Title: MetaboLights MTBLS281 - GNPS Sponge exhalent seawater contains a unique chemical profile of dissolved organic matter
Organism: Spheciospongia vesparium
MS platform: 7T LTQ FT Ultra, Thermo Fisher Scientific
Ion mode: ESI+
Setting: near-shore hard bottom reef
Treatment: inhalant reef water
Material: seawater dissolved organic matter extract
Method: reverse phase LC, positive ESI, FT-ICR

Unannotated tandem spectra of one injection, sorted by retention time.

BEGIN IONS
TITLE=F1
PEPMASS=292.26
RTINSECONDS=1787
219.085 100
232.168 5
233.116 5
246.175 6
248.140 5
249.109 9
250.135 6
264.140 7
274.080 28
275.085 18
END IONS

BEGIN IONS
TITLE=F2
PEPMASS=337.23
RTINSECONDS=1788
278.164 17
279.135 18
291.238 21
292.115 22
293.119 33
295.236 16
309.223 37
310.069 18
319.117 100
320.131 52
END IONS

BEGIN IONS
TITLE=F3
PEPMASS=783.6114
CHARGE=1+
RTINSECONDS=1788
285.048 28
429.053 20
447.190 20
461.196 24
509.417 29
656.963 25
739.658 33
765.554 100
766.165 23
774.839 26
END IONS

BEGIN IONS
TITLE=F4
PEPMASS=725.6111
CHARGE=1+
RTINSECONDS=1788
377.268 18
431.113 37
432.109 100
501.022 18
550.373 16
565.950 16
680.873 18
684.524 18
708.006 77
708.968 19
END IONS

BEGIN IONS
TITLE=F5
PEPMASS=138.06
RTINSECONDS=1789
55.947 13
68.971 6
95.922 23
96.878 100
98.040 4
109.963 46
111.019 51
120.007 27
121.064 38
END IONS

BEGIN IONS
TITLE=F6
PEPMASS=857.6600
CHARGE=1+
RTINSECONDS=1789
505.462 34
551.049 56
725.518 87
755.213 31
757.459 75
773.308 54
798.576 36
811.471 31
815.357 61
839.291 100
END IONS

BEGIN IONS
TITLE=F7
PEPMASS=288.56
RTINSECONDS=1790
229.088 19
230.060 22
242.071 19
243.091 23
245.102 26
246.202 30
260.149 20
261.061 18
270.097 98
271.249 100
END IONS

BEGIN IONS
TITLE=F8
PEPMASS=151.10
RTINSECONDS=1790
82.912 19
88.945 10
107.085 16
108.021 15
108.961 100
123.024 49
123.914 21
129.919 12
133.106 29
134.074 49
END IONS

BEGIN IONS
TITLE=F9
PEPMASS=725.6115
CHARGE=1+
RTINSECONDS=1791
431.057 100
445.486 13
449.161 10
473.263 14
593.817 6
679.068 10
681.048 12
682.242 7
689.193 6
707.284 27
END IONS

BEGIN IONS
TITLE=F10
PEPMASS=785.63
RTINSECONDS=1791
491.253 78
615.429 54
659.534 38
727.399 54
728.428 68
741.327 67
743.061 77
748.979 36
767.490 100
768.122 54
END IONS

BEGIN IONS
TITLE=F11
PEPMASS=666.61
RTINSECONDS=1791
331.161 42
445.372 39
598.310 43
602.210 42
605.419 67
621.367 50
630.463 48
631.094 43
648.415 100
649.190 82
END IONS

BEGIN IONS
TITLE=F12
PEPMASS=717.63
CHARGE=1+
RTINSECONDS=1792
272.126 35
401.120 21
449.853 20
576.698 23
589.513 21
609.072 21
630.559 19
646.425 28
673.130 41
699.275 100
END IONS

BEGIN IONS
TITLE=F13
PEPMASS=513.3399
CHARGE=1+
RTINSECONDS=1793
451.175 31
452.217 19
454.336 20
469.272 61
470.316 18
477.236 18
481.074 28
485.273 25
495.235 100
496.301 61
END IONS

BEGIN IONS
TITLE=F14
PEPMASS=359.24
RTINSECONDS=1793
300.144 15
301.165 16
313.235 21
314.246 17
315.213 28
317.219 15
331.080 14
341.113 100
342.079 79
343.090 13
END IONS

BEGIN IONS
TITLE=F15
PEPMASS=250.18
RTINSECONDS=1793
178.070 12
190.160 14
191.003 17
204.135 17
205.110 9
206.159 18
208.183 24
222.138 12
232.099 100
232.959 19
END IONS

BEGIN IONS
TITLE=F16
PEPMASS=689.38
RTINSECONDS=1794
384.175 25
450.977 30
459.344 24
547.241 25
628.516 31
644.237 29
645.252 53
670.471 43
671.346 100
672.329 41
END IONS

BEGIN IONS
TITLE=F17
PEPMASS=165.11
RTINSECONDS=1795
107.091 5
109.895 5
122.086 7
122.983 23
123.899 100
136.995 13
137.904 4
146.995 29
147.965 81
151.124 5
END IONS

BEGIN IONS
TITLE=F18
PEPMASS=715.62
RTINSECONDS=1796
367.226 34
422.409 40
581.307 28
613.432 41
655.528 27
671.138 61
680.581 31
688.329 25
697.264 100
698.449 57
END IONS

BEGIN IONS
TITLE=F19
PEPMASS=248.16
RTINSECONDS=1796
189.182 16
202.170 20
203.017 13
204.126 28
205.052 18
206.049 28
207.168 15
220.077 24
230.063 100
231.003 35
END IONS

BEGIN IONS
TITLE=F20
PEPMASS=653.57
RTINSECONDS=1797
321.265 33
383.283 78
507.149 41
595.065 36
609.368 74
617.094 26
625.675 62
634.863 63
635.382 100
636.292 90
END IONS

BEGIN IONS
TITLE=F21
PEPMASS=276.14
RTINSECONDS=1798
206.003 11
216.073 24
217.060 11
218.056 21
230.239 26
232.145 18
234.163 15
248.109 25
258.075 100
259.129 28
END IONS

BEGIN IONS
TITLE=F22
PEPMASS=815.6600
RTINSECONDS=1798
414.057 14
507.342 15
521.307 16
657.328 26
725.257 17
757.421 100
771.063 14
773.390 45
779.313 15
796.832 23
END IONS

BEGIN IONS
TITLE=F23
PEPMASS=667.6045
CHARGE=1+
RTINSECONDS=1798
337.201 34
573.191 34
609.407 52
611.551 32
623.294 46
624.181 36
630.753 51
648.766 85
649.422 100
650.264 59
END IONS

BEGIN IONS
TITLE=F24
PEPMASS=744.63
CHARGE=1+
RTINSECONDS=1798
490.219 29
611.085 25
673.533 19
676.908 21
680.958 19
682.357 23
686.394 40
699.552 23
701.557 27
726.460 100
END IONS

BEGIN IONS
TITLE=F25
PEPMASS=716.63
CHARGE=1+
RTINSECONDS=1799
288.310 37
369.099 42
570.462 63
575.479 100
643.472 40
648.173 41
673.607 49
693.566 52
698.171 92
708.986 44
END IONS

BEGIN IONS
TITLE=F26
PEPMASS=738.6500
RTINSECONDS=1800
370.380 61
581.324 36
643.250 41
680.650 27
695.160 28
695.702 36
701.863 32
703.522 36
720.317 100
721.114 44
END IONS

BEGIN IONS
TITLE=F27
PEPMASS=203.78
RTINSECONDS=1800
125.961 38
161.082 33
162.043 52
163.086 38
174.999 69
176.023 52
186.010 100
187.049 52
188.029 36
189.053 30
END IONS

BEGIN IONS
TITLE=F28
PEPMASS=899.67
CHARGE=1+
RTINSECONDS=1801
373.137 23
413.118 32
425.424 23
533.255 38
544.309 26
555.178 24
574.151 28
577.093 23
839.746 25
881.597 100
END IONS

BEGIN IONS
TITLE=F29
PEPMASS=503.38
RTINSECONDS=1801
192.838 28
206.943 17
441.259 17
459.157 52
461.249 17
467.341 21
475.316 29
485.225 90
486.183 61
487.197 100
END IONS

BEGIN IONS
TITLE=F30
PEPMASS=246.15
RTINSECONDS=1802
187.170 22
188.235 20
200.113 21
202.207 33
203.133 23
204.181 50
215.000 28
218.021 44
228.084 100
229.129 49
END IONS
